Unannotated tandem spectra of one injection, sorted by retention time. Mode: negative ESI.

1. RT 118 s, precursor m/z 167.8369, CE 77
(132.8681,100),(167.8371,12),(95.4645,3)

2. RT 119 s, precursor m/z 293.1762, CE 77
(221.1549,100),(236.1056,65),(220.1470,47),(192.1163,6),(293.1791,5),(71.0141,5)
(221.1826,3),(274.8808,3)

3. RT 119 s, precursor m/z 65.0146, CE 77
(65.0146,100),(40.3603,1)

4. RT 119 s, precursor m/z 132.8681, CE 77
(132.8681,100),(65.0146,4),(128.3200,1),(108.4240,1),(49.5933,1)

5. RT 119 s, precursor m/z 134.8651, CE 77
(134.8656,100),(99.9261,4),(131.9954,1),(40.0592,1)

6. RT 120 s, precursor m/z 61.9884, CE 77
(61.9885,100),(45.9935,6)

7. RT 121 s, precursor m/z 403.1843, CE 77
(61.9885,100),(340.1887,47),(253.1581,28),(364.3950,24),(349.0340,23),(116.0714,22)

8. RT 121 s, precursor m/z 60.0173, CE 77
(60.0173,100)

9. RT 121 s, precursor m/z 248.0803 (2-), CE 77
(184.0019,100),(248.0804,79),(79.9575,44),(184.5050,12),(176.9949,10),(401.0490,5)
(172.8755,4),(224.7921,4),(297.2215,4)

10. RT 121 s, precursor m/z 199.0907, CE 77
(79.9575,100),(199.0920,11),(184.4619,6),(75.4998,5),(115.3636,5),(92.8205,5)

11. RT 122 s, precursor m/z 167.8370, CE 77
(132.8681,100),(167.8369,10)

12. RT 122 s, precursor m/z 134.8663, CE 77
(134.8656,100),(99.9260,5),(115.9356,2),(90.0410,2)

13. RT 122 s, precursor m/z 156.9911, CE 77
(59.0139,100),(112.9236,14),(130.0419,14)

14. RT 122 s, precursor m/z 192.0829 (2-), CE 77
(79.9575,100),(192.0830,18),(58.1056,6),(54.2053,6),(104.3111,6),(110.5776,5)
(87.7524,5),(102.3324,5),(74.3456,5),(79.0925,5)

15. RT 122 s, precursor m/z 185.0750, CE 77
(79.9575,100),(185.0753,9),(118.8560,6),(69.0833,6),(88.1060,5),(155.8376,5)

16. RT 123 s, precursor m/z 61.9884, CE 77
(61.9885,100),(45.9936,7)

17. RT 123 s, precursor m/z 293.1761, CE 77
(221.1548,100),(236.1056,57),(220.1472,54),(192.1165,9),(71.0141,7),(293.1803,6)
(274.8824,4),(96.9605,4)

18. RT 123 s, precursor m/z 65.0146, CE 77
(65.0147,100),(64.0069,3)

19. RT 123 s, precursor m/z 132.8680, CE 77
(132.8681,100),(65.0148,3),(90.0680,1),(74.0625,1)

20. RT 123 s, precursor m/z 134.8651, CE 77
(134.8657,100),(99.9262,4),(60.9011,1)

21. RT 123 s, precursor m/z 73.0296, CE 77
(73.0297,100),(45.4035,1)

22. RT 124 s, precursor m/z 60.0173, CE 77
(60.0173,100)

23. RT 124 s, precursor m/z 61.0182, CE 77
(61.0182,100)

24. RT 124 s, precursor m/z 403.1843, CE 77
(61.9884,100),(340.1895,40),(116.0724,21),(94.0609,18),(170.1221,18),(279.1391,17)
(114.1103,15)

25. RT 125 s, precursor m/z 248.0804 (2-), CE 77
(248.0803,100),(184.0020,73),(79.9574,35),(184.5044,9),(176.9940,5),(304.1445,3)
(191.0097,2),(72.6730,2),(125.6105,2)

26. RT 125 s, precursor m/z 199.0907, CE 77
(79.9575,100),(199.0915,18),(136.8635,6),(106.9812,6)

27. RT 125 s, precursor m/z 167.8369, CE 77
(132.8680,100),(167.8371,10),(111.1031,3),(74.9301,3)

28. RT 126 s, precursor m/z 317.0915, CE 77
(317.0927,100),(96.9606,74),(79.9578,46),(309.0634,31),(235.2319,25)

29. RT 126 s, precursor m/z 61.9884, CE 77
(61.9885,100),(45.9935,6)

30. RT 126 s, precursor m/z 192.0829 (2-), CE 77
(79.9575,100),(192.0832,14),(106.9814,5),(261.1543,4),(149.7747,4),(53.1652,4)
(123.9380,4),(52.4816,3),(183.0900,3)

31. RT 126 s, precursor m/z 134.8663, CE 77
(134.8656,100),(99.9260,5),(86.9745,2),(69.9629,1)

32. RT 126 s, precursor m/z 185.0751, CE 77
(79.9575,100),(141.0925,14),(185.0766,7),(182.1752,6),(55.9760,6)

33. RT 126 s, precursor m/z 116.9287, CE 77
(116.9287,100),(99.9261,31),(58.9562,5),(75.9439,4)

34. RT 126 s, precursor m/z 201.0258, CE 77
(59.0140,100),(82.2143,10),(76.7020,10),(94.9719,8)

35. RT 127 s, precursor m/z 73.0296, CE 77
(73.0297,100),(67.6873,2)

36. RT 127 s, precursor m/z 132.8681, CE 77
(132.8681,100),(75.8346,1),(76.9751,1),(89.2689,1),(64.5527,1),(80.8114,1)
(52.4802,1),(50.1321,1)

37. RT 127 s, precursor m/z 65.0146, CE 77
(65.0146,100),(57.1669,1)

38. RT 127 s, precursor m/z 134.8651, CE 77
(134.8656,100),(99.9259,5)

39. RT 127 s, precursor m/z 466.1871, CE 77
(124.9916,100),(96.9602,50),(79.9575,26),(322.6978,3)

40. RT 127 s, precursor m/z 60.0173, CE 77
(60.0173,100),(59.9853,1)

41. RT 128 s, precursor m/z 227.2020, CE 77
(227.2017,100),(132.4287,10)

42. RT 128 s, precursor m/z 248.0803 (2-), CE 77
(184.0020,100),(248.0801,94),(79.9575,49),(184.5050,16),(176.9939,6),(191.0094,5)
(177.4985,4),(184.0230,3)

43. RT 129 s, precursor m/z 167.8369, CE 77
(132.8681,100),(167.8371,13),(90.8703,4),(52.0697,3)

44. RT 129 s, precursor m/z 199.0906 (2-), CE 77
(79.9575,100),(199.0906,16),(79.4261,5),(95.2515,5),(85.2646,5),(56.0496,5)
(90.8176,5),(228.3768,4),(216.8796,4),(103.3021,4),(104.1543,4)

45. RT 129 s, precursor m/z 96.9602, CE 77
(96.9603,100),(79.9575,24)

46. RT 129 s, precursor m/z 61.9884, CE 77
(61.9885,100),(45.9935,9)

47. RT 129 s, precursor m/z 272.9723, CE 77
(124.9915,100),(96.9602,71),(79.9575,31),(203.1572,7),(115.9852,5),(160.0007,5)

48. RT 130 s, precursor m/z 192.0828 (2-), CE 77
(79.9575,100),(192.0823,13),(106.9810,7),(65.7567,3)

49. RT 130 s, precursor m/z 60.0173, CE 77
(60.0173,100)

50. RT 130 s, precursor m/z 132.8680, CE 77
(132.8681,100),(65.0146,6),(106.0414,3),(45.4159,2),(129.7219,2)

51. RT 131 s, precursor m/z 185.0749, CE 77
(79.9576,100),(185.0766,11),(141.0932,9),(61.0919,5),(125.1689,5)

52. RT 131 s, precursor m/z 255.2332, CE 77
(255.2332,100),(184.0018,3)

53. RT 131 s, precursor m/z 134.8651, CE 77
(134.8657,100),(92.0256,8),(99.9260,5),(65.0145,3),(114.8928,2)

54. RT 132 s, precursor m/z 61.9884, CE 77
(61.9885,100),(45.9935,7)

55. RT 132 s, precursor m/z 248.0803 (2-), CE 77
(184.0021,100),(248.0804,82),(79.9575,46),(184.5053,19),(191.0102,6),(176.9945,5)
(184.0227,4)

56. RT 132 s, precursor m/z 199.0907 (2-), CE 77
(79.9575,100),(199.0913,17),(95.5014,3),(74.7054,3),(370.6610,3),(175.9517,3)

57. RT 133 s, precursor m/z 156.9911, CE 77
(59.0140,100),(112.9231,15),(65.0459,11)

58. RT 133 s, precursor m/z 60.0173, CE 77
(60.0173,100),(59.9855,1)

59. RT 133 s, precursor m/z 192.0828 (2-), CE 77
(79.9575,100),(192.0828,20),(100.9624,3),(106.9814,3),(80.9655,3),(104.2241,3)

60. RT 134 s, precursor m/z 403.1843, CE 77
(61.9885,100),(340.1886,32),(223.1084,22),(192.9446,15)

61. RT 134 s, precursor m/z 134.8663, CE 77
(134.8656,100),(92.0256,16),(99.9262,5),(65.0146,4),(66.0099,3)

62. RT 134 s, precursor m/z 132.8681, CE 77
(132.8681,100),(65.0147,3),(106.0414,2)

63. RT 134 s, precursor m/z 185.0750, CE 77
(79.9575,100),(185.0755,15),(106.9817,4),(45.9134,3)

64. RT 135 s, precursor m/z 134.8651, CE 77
(134.8656,100),(92.0256,20),(99.9261,5),(65.0147,5),(66.0098,2)

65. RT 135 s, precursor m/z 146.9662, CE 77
(61.9885,100),(45.9935,7),(113.9863,5)

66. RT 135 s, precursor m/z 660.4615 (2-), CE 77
(253.2175,100),(227.2015,42),(225.1861,12),(255.2332,6),(281.2487,5),(140.0130,5)
(199.1713,4),(812.7746,3)

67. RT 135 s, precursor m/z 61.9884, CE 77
(61.9885,100),(45.9935,6)

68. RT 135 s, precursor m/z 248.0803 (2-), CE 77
(184.0020,100),(248.0801,98),(79.9574,44),(184.5054,18),(191.0103,5),(176.9934,5)

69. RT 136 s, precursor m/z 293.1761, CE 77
(221.1550,100),(236.1058,56),(220.1472,53),(192.1161,8),(96.9606,5),(71.0141,5)
(218.0950,3),(79.9574,3),(274.8811,3)

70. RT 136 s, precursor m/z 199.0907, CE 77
(79.9575,100),(199.0918,17)

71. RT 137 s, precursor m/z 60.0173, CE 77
(60.0173,100)

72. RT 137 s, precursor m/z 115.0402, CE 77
(115.0401,100),(71.0139,43),(71.0506,41),(73.0408,40)

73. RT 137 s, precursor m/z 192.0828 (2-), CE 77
(79.9575,100),(192.0832,24),(106.9809,5),(184.4771,3)

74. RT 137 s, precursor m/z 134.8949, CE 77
(134.8950,100),(92.0256,59),(99.9260,14),(65.0146,12),(66.0098,4),(79.9564,3)

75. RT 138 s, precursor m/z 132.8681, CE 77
(132.8681,100),(65.0146,3),(106.0409,2),(51.9573,2),(112.8421,1)

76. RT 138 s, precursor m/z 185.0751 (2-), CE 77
(79.9574,100),(185.0751,17),(307.5367,4),(124.9745,4)

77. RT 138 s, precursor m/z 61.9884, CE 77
(61.9885,100),(45.9936,7)

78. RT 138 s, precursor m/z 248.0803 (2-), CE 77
(184.0020,100),(248.0801,91),(79.9576,34),(184.5050,18),(191.0107,6),(77.7118,5)
(135.9277,5),(176.9938,5),(369.0537,5),(88.2501,5),(83.9461,4),(135.7954,4)
(206.8960,4),(97.8296,4)

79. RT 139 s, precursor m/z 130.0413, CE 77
(130.0411,100),(42.5417,92),(50.5981,69),(88.4164,65)

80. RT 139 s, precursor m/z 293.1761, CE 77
(221.1550,100),(236.1055,67),(220.1470,54),(274.8807,8),(192.1162,6),(71.0144,6)
(236.1340,5),(79.9576,4),(96.9605,4)

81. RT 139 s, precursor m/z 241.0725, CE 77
(184.0016,100),(241.0731,47),(197.1303,38),(79.9576,30),(197.1534,10),(201.1728,9)
(63.0962,8),(147.1105,8)

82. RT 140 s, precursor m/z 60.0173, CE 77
(60.0173,100),(59.9855,1)

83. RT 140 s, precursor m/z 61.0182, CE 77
(61.0182,100)

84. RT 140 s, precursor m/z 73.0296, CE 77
(73.0296,100)

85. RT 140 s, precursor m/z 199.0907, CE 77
(79.9575,100),(199.0910,8),(138.7043,3)

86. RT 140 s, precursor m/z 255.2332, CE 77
(255.2332,100),(96.2863,1)

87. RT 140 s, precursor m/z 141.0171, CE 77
(59.0139,100)

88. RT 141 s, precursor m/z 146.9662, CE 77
(61.9885,100),(143.0526,5),(51.9507,4),(75.3701,4)

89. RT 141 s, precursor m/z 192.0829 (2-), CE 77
(79.9575,100),(192.0829,13),(179.9740,3)

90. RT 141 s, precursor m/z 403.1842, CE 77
(61.9883,100),(130.0876,26),(340.1895,23),(116.0720,17)

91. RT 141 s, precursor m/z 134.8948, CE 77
(92.0256,100),(134.8948,99),(65.0146,23),(99.9261,15),(66.0098,13),(127.8943,4)

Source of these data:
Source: Escherichia coli
MS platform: Thermo Orbitrap Exploris 240
Strain: clinical isolate
Material: bacterial cell pellet
Time: 0 h
Treatment: untreated growth control
Dataset: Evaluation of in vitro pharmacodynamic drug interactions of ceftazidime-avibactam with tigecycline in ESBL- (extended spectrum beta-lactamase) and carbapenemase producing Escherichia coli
